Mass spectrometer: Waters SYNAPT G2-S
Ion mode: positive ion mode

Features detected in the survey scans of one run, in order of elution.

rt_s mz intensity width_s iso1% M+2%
876 180.9982 2.9e3 234 - -
876 140.9671 2.3e3 239 - -
881 266.1595 3.6e3 24 12 -
892 605.3070 4.7e3 20 65 -
896 156.9619 9.0e3 234 - -
896 297.0215 7.3e3 199 20 -
901 383.0605 2.4e3 145 - -
904 263.0373 1.2e4 199 19 -
904 417.0438 4.0e3 194 - -
904 374.9981 2.8e3 145 25 16
904 161.0240 2.2e3 222 - -
909 281.0481 2.5e4 239 20 -
909 401.0708 3.5e3 187 32 17
909 359.0244 3.3e3 187 28 17
909 239.0009 3.1e3 187 - -
909 189.1346 2.1e3 24 - -
921 832.2365 7.2e4 24 77 67
929 763.2228 1.7e3 25 - -
933 341.0167 5.9e3 180 - -
933 283.0467 2.7e3 89 19 -
933 342.0167 2.3e3 74 - -
937 417.0333 2.3e3 159 - -
941 827.6484 1.9e3 29 52 -
941 780.7017 1.9e3 29 48 -
941 801.6303 1.8e3 29 - -
946 355.0686 1.2e4 245 38 24
946 794.7179 3.7e3 25 38 -
946 841.6629 3.7e3 25 46 -
946 815.6465 3.5e3 25 47 -
946 789.6313 2.8e3 25 54 19
946 835.7496 2.6e3 24 - -
946 806.7149 1.8e3 20 74 -
949 415.0348 6.7e3 203 39 -
949 782.7182 4.0e3 29 37 -
949 829.6618 3.7e3 33 58 -
949 803.6483 3.5e3 24 55 11
949 808.7332 3.4e3 29 71 -
949 820.7344 3.4e3 24 73 -
949 768.7026 2.3e3 29 46 -
949 846.7468 2.3e3 24 64 -
949 327.9649 1.7e3 70 - -
953 843.6782 6.0e3 32 47 -
953 817.6617 5.4e3 32 56 23
953 848.7650 5.4e3 25 66 -
953 837.7648 3.4e3 37 - -
953 266.9985 3.4e3 106 - -
953 834.7468 2.8e3 20 - -
953 207.0321 2.8e3 216 - -
953 429.0866 2.7e3 200 - -
953 801.6889 1.9e3 20 - -
953 795.7185 1.8e3 25 - -
958 796.7331 6.1e3 29 57 15
958 822.7502 5.9e3 29 75 -
958 810.7458 5.5e3 37 61 15
958 831.6793 5.2e3 24 56 26
958 815.7050 1.8e3 29 69 -
961 824.7642 8.0e3 29 41 -
961 845.6951 6.4e3 29 48 24
961 810.7542 4.3e3 20 79 19
961 838.7787 4.0e3 32 48 -
961 836.7689 3.6e3 29 34 -
961 268.9776 3.1e3 77 - -
961 343.9912 2.2e3 208 - -
961 551.4996 1.9e3 32 40 -
966 326.9650 4.7e3 86 - -
966 829.7169 1.7e3 37 67 -
981 297.0452 2.1e3 208 - -
981 149.0237 2.1e3 326 - -
990 371.0633 2.1e3 245 - -
994 357.0113 2.6e3 159 - -
998 550.6254 6.5e3 196 - -
1003 610.1807 3.1e4 265 56 -
1003 536.1622 7.2e3 252 - -
1006 310.2003 2.5e3 215 - -
1010 551.6286 3.0e3 192 - -
1010 209.1651 2.7e3 114 22 -
1015 761.2162 1.8e4 289 - -
1018 758.2176 6.3e4 280 - -
1018 221.0841 2.2e3 203 - -
1031 687.1977 1.5e4 257 - -
1035 537.1633 3.8e3 253 - -
1035 763.2143 3.6e3 131 32 -
1035 503.1046 1.9e3 253 - -
1043 613.1794 5.4e3 252 - -
1055 759.2183 4.5e4 285 - -
1055 538.1610 2.8e3 228 45 -
1055 689.1953 2.6e3 178 - -
1060 684.1992 6.6e4 257 67 51
1060 760.2165 3.7e4 285 - -
1060 612.1793 1.4e4 262 - -
1060 663.4497 3.5e3 265 43 -
1060 308.1847 2.7e3 277 - -
1063 837.2332 2.8e3 40 43 -
1067 762.2148 9.0e3 285 - -
1067 614.1775 2.6e3 213 - -
1088 688.1961 6.5e3 244 - -
1117 515.5356 2.0e3 235 - -
1132 752.2309 1.8e3 93 - -
1132 779.1422 1.7e3 37 - -
1141 837.2351 2.0e3 85 - -
1153 722.5052 2.7e3 114 - -
1226 752.2336 1.8e3 162 - -
1231 722.5056 2.6e3 207 - -
1243 725.2253 3.7e3 179 69 62
1243 153.0903 2.4e3 48 - -
1263 663.4494 2.4e3 146 - -
1417 779.1466 5.1e3 171 - -
